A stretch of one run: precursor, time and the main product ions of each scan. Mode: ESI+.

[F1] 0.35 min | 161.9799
# Peak m/z;norm. int.
55.055;4
72.045;4
82.014;7
84.045;4
98.060;4
100.024;31
102.092;6
116.071;5
118.035;7
133.035;4
138.964;8
144.066;4
156.975;100
157.976;8

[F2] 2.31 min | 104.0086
# Peak m/z;norm. int.
56.965;3
58.066;4
60.987;11
78.997;23
84.960;6
97.008;100
99.003;9

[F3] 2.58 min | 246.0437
# Peak m/z;norm. int.
84.930;4
91.867;5
141.021;4
187.005;4
205.018;22
223.028;100
241.038;43

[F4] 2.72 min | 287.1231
# Peak m/z;norm. int.
51.941;5
68.012;7
102.889;7
121.101;11
287.123;100

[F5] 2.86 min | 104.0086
# Peak m/z;norm. int.
56.965;3
58.066;4
60.987;11
78.997;24
79.054;6
84.960;4
95.049;5
97.008;100
99.003;10

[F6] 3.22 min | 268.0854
# Peak m/z;norm. int.
107.049;5
153.022;4
171.032;6
189.043;4
209.048;9
227.059;50
245.070;100
246.073;5
263.080;35

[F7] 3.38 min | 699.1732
# Peak m/z;norm. int.
53.942;4
88.916;4
109.950;4
139.848;4
216.899;4
249.044;6
317.111;6
325.076;40
343.085;33
369.064;100
370.068;14
387.026;7
387.075;89
388.077;8

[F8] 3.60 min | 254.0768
# Peak m/z;norm. int.
100.978;11
136.100;11
137.024;12
199.076;14
231.060;100
254.078;51

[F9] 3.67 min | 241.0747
# Peak m/z;norm. int.
56.965;5
63.986;2
132.174;3
138.934;2
145.067;2
167.037;3
185.048;23
195.067;3
197.048;6
203.059;19
211.063;11
223.064;23
229.074;3
241.074;100

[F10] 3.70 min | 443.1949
# Peak m/z;norm. int.
87.971;5
118.086;13
132.083;5
163.834;5
241.075;23
246.742;6
259.085;100
260.088;7
277.096;53
443.196;27

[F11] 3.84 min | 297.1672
# Peak m/z;norm. int.
56.068;4
75.062;4
76.055;5
107.049;11
232.928;11
250.940;7
297.167;100

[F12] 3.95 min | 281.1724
# Peak m/z;norm. int.
94.057;4
263.164;5
281.172;100

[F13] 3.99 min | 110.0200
# Peak m/z;norm. int.
67.055;7
72.937;3
77.999;13
79.054;3
81.070;5
86.006;2
87.004;100
88.004;4
90.948;3
96.009;7
97.009;2
100.024;3
105.003;3

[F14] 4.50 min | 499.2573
# Peak m/z;norm. int.
213.080;3
239.096;3
251.095;5
269.106;29
287.117;100
288.119;8
305.127;75
306.130;5
499.258;21

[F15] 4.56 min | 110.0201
# Peak m/z;norm. int.
55.055;3
67.055;11
72.937;4
77.999;12
81.070;5
87.004;100
88.004;3
90.948;3
96.009;7
100.024;2
105.003;4

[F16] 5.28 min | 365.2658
# Peak m/z;norm. int.
58.036;5
87.998;6
246.815;11
323.067;10
365.267;100

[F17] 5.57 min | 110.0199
# Peak m/z;norm. int.
67.054;4
72.937;4
77.999;14
81.070;2
86.006;3
87.004;100
88.004;5
90.948;3
96.009;9

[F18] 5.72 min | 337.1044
# Peak m/z;norm. int.
64.978;13
212.253;7
337.104;100

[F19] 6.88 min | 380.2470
# Peak m/z;norm. int.
53.942;5
74.898;5
108.126;5
108.886;5
261.001;7
321.211;54
322.215;9
339.220;100
340.225;11
357.230;47
358.232;9

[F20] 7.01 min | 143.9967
# Peak m/z;norm. int.
56.965;8
60.958;3
62.929;7
70.013;28
79.018;100
84.960;39
88.023;37
97.008;4
102.970;5
103.955;7
120.965;8
121.966;47
122.019;38
134.012;3

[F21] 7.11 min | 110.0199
# Peak m/z;norm. int.
67.055;6
72.937;4
77.999;15
81.070;2
86.006;3
87.004;100
88.004;7
90.948;2
96.009;8
97.009;4

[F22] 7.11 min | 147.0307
# Peak m/z;norm. int.
56.965;3
64.928;4
91.054;3
97.007;4
105.070;3
105.954;4
119.085;7
122.019;5
123.964;27
124.015;100
130.029;3
142.026;7
147.031;5

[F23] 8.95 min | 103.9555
# Peak m/z;norm. int.
58.066;24
59.977;5
62.929;100
95.049;8

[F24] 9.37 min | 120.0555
# Peak m/z;norm. int.
63.093;3
93.045;4
93.070;4
94.040;3
105.070;4
106.992;3
120.056;100

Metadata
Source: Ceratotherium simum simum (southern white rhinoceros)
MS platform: Q Exactive
Sex: female
Latitude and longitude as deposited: 32.88 N, 117.23 W
Method: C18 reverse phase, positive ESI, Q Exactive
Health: healthy
Setting: zoo
Material: feces
Extract: methanol-water (1:1)
Project: SD Zoo - Rhino fecal samples 2019
MassIVE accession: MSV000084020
